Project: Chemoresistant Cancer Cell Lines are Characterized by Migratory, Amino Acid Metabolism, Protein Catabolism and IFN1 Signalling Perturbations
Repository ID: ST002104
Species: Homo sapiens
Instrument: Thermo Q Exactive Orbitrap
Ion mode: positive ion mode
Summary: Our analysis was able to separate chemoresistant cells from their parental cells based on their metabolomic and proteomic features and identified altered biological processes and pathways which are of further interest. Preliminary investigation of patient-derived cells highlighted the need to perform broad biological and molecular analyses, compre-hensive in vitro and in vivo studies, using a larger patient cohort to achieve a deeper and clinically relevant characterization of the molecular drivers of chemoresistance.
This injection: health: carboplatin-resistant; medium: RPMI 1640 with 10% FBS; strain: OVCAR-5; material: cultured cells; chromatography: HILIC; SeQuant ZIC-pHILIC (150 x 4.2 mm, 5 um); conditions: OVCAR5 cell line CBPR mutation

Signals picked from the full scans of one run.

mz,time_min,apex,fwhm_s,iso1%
418.7770,31.07,7.8e5,15,-
145.0073,31.08,1.3e6,5,-
146.9995,31.08,1.2e6,7,-
146.9559,31.08,6.8e5,9,-
279.1590,31.10,5.9e5,15,-
145.0006,31.11,2.5e6,7,-
340.7816,31.11,7.3e5,5,-
291.0950,31.11,6.2e5,5,-
144.9342,31.17,1.8e6,54,-
146.9598,31.17,1.5e6,14,-
147.0022,31.17,1.4e6,5,-
351.7520,31.19,8.0e5,7,-
149.0230,31.22,7.0e5,17,-
146.9960,31.23,1.3e6,6,-
105.9574,31.26,5.6e5,4,-
233.9389,31.29,9.6e5,16,-
137.0711,31.29,6.4e5,25,-
240.7938,31.29,6.1e5,15,-
145.0045,31.33,2.7e6,12,-
146.9964,31.33,1.6e6,29,-
340.7822,31.34,6.4e5,10,-
326.8232,31.40,6.7e5,25,-
331.2532,31.42,7.2e5,16,-
209.1646,31.42,6.8e5,12,-
146.9607,31.43,1.7e6,13,-
233.9240,31.43,8.0e5,5,-
351.7517,31.48,8.4e5,25,-
461.6843,31.49,7.2e5,19,-
256.0588,31.49,6.9e5,10,-
340.7822,31.49,5.8e5,5,-
145.0074,31.54,1.3e6,18,-
147.0057,31.54,5.7e5,5,-
418.7767,31.57,6.3e5,19,-
144.9663,31.60,2.1e6,5,-
146.9637,31.60,9.3e5,5,-
144.9593,31.61,2.3e6,16,-
146.9568,31.61,1.1e6,18,-
244.7899,31.67,5.5e5,14,-
235.9376,31.75,9.0e5,5,-
418.7769,31.75,7.3e5,14,-
144.9559,31.76,1.3e6,8,-
326.8232,31.79,6.3e5,13,-
146.9604,31.83,1.0e6,7,-
376.7479,31.86,7.1e5,10,-
326.8286,31.86,6.5e5,7,-
